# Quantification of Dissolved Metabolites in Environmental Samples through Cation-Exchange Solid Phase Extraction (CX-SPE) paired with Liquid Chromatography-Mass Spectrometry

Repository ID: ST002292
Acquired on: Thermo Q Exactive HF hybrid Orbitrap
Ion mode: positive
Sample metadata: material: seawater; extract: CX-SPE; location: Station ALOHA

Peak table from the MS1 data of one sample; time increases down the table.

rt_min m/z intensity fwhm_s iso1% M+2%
8.98 178.987 1.7e4 12 - -
8.98 382.201 1.6e4 12 - -
9.00 168.066 3.2e4 37 - -
9.00 144.928 3.2e4 39 - -
9.00 217.118 2.4e4 26 - -
9.00 219.047 2.0e4 8 - -
9.00 137.071 2.0e4 16 - -
9.00 147.077 1.9e4 19 - -
9.01 121.029 2.8e4 65 - -
9.01 175.098 1.9e4 26 - -
9.01 153.077 1.9e4 52 - -
9.03 184.060 2.2e4 34 - -
9.03 109.102 2.0e4 15 - -
9.03 352.260 2.0e4 11 - -
9.04 182.081 1.1e5 13 - -
9.04 136.076 5.0e4 12 - -
9.04 165.055 2.6e4 12 - -
9.04 104.107 2.1e4 11 - -
9.04 153.066 1.8e4 22 - -
9.04 110.080 1.8e4 13 - -
9.04 202.108 1.6e4 10 - -
9.06 227.260 2.2e4 11 - -
9.06 123.044 2.1e4 8 - -
9.06 256.264 1.8e4 24 - -
9.06 86.097 1.8e4 9 - -
9.06 164.107 1.8e4 16 - -
9.06 245.150 1.7e4 6 - -
9.06 150.113 1.7e4 10 - -
9.07 212.033 1.3e5 139 - -
9.07 179.012 6.6e4 8 - -
9.07 106.053 5.4e4 4 - -
9.07 163.075 2.8e4 111 - -
9.07 209.154 2.4e4 86 - -
9.07 98.097 2.3e4 20 - -
9.07 427.155 2.1e4 17 - -
9.07 218.936 2.0e4 14 - -
9.07 430.022 1.9e4 13 - -
9.07 132.066 1.9e4 24 - -
9.07 140.071 1.8e4 5 - -
9.07 103.956 1.7e4 6 - -
9.09 105.045 7.8e4 11 - -
9.09 412.390 6.2e4 4 - -
9.09 336.326 3.2e4 99 - -
9.09 225.010 2.6e4 15 - -
9.09 134.071 2.4e4 33 - -
9.09 78.956 2.4e4 13 - -
9.09 170.093 2.4e4 30 - -
9.09 98.985 2.2e4 21 - -
9.09 97.065 2.2e4 31 - -
9.09 89.108 2.0e4 23 - -
9.09 140.057 1.8e4 31 - -
9.11 474.646 3.0e4 49 - -
9.11 160.108 2.2e4 58 - -
9.11 233.112 1.9e4 10 - -
9.11 158.097 1.7e4 9 - -
9.11 275.278 1.7e4 7 - -
9.11 136.971 1.6e4 12 - -
9.12 467.147 6.6e4 43 - -
9.12 229.082 3.5e4 12 - -
9.12 314.018 2.8e4 47 - -
9.12 298.176 2.3e4 22 - -
9.12 176.140 1.8e4 38 - -
9.12 162.076 1.8e4 8 - -
9.12 207.124 1.7e4 7 - -
9.12 115.123 1.6e4 8 - -
9.14 68.050 1.8e4 36 - -
9.14 162.103 1.7e4 7 - -
9.15 714.212 2.4e4 32 - -
9.17 216.124 1.8e4 8 - -
9.18 503.625 2.5e4 7 - -
9.18 269.035 1.8e4 15 - -
9.18 219.047 1.6e4 9 - -
9.18 120.081 1.6e4 7 - -
9.20 106.053 5.4e4 45 - -
9.20 255.021 3.7e4 19 - -
9.21 112.040 6.1e4 12 - -
9.21 533.103 3.8e4 11 - -
9.21 212.900 3.4e4 55 - -
9.21 118.069 2.4e4 6 - -
9.21 397.399 2.4e4 10 - -
9.21 98.985 1.7e4 7 - -
9.23 456.536 2.5e4 8 - -
9.23 532.103 2.4e4 9 - -
9.23 101.108 1.6e4 8 - -
9.25 368.601 4.6e4 22 - -
9.25 409.950 3.3e4 10 - -
9.25 308.010 2.1e4 9 - -
9.26 349.995 9.6e4 10 - -
9.26 561.083 6.0e4 12 - -
9.26 427.557 4.4e4 8 - -
9.26 398.579 4.3e4 15 - -
9.26 397.580 4.1e4 14 - -
9.26 407.953 3.7e4 9 - -
9.26 562.082 3.7e4 7 - -
9.26 194.048 2.9e4 7 - -
9.26 426.559 2.6e4 8 - -
9.26 678.997 2.5e4 14 - -
9.28 82.946 6.0e4 11 - -
9.28 621.038 4.2e4 8 - -
9.28 366.052 3.4e4 8 - -
9.28 149.027 2.8e4 8 - -
9.28 133.064 2.8e4 24 - -
9.28 619.041 2.7e4 7 - -
9.28 424.104 2.3e4 9 - -
9.28 175.108 2.1e4 26 - -
9.28 485.517 1.9e4 7 - -
9.28 109.102 1.9e4 12 - -
9.28 182.045 1.8e4 8 - -
9.29 76.103 7.1e4 11 - -
9.29 238.108 1.7e4 15 - -
9.31 294.033 1.1e5 15 - -
9.31 152.046 8.2e4 13 - -
9.31 334.203 6.7e4 9 - -
9.31 351.991 6.0e4 12 - -
9.31 158.118 3.2e4 42 - -
9.31 133.061 3.1e4 9 - -
9.31 369.102 3.1e4 44 - -
9.31 188.035 3.1e4 21 - -
9.31 608.668 1.9e4 10 - -
9.31 380.160 1.9e4 9 - -
9.31 407.050 1.9e4 19 - -
9.31 201.092 1.9e4 8 - -
9.31 247.130 1.9e4 15 - -
9.31 213.060 1.8e4 10 - -
9.31 402.142 1.8e4 7 - -
9.31 158.097 1.7e4 6 - -
9.31 137.071 1.7e4 13 - -
9.32 505.121 8.5e4 17 - -
9.32 327.159 5.6e4 10 - -
9.32 563.080 5.0e4 12 - -
9.32 373.095 2.9e4 8 - -
9.32 120.096 2.8e4 8 - -
9.32 153.102 1.6e4 7 - -
9.34 134.081 7.5e4 19 - -
9.34 152.071 4.2e4 27 - -
9.34 124.112 2.1e4 7 - -
9.34 167.093 1.8e4 22 - -
9.34 184.108 1.6e4 13 - -
9.36 352.047 3.5e4 97 - -
9.36 496.221 2.0e4 8 - -
9.36 160.108 1.9e4 6 - -
9.36 147.055 1.8e4 14 - -
9.37 105.045 8.3e4 20 - -
9.37 96.056 6.9e4 19 - -
9.37 368.042 3.6e4 7 - -
9.37 211.295 3.1e4 14 - -
9.37 106.066 2.9e4 13 - -
9.37 532.721 2.7e4 37 - -
9.37 466.991 2.4e4 33 - -
9.37 227.259 2.2e4 8 - -
9.37 164.107 2.1e4 5 - -
9.37 115.123 2.0e4 14 - -
9.37 217.089 1.9e4 16 - -
9.37 150.092 1.8e4 7 - -
9.37 108.081 1.7e4 8 - -
9.39 112.062 5.5e4 9 - -
9.39 144.081 2.3e4 13 - -
9.39 73.066 2.2e4 11 - -
9.39 110.080 1.9e4 26 - -
9.39 115.095 1.9e4 11 - -
9.39 123.081 1.8e4 22 - -
9.39 156.954 1.7e4 5 - -
9.40 161.092 3.0e4 40 - -
9.40 120.081 2.5e4 18 - -
9.40 229.097 2.0e4 7 - -
9.40 233.112 2.0e4 17 - -
9.42 135.044 3.4e4 15 - -
9.42 579.130 3.1e4 7 - -
9.42 178.058 2.7e4 122 - -
9.42 288.156 2.3e4 11 - -
9.42 131.163 2.0e4 26 - -
9.43 431.014 8.3e4 158 - -
9.43 120.056 3.4e4 8 - -
9.43 246.190 3.2e4 13 - -
9.43 156.991 2.2e4 8 - -
9.43 136.076 2.1e4 11 - -
9.43 195.113 2.1e4 13 - -
9.43 162.103 1.9e4 22 - -
9.43 251.223 1.8e4 18 - -
9.43 184.170 1.7e4 8 - -
9.43 135.102 1.7e4 8 - -
9.45 722.510 2.0e4 22 - -
9.45 128.071 1.9e4 8 - -
9.45 140.107 1.8e4 33 - -
9.46 202.108 5.6e4 20 - -
9.46 142.123 2.3e4 50 - -
9.46 525.106 2.2e4 7 - -
9.46 202.180 2.1e4 17 - -
9.46 170.093 1.8e4 9 - -
9.46 401.207 1.7e4 7 - -
9.48 252.049 8.0e4 79 - -
9.48 148.112 2.2e4 22 - -
9.48 272.152 1.9e4 29 - -
9.50 458.025 3.5e4 18 - -
9.50 315.301 2.3e4 9 - -
9.50 168.066 2.0e4 15 - -
9.50 394.234 2.0e4 34 - -
9.50 186.222 1.9e4 30 - -
9.50 137.107 1.8e4 12 - -
9.50 219.047 1.8e4 17 - -
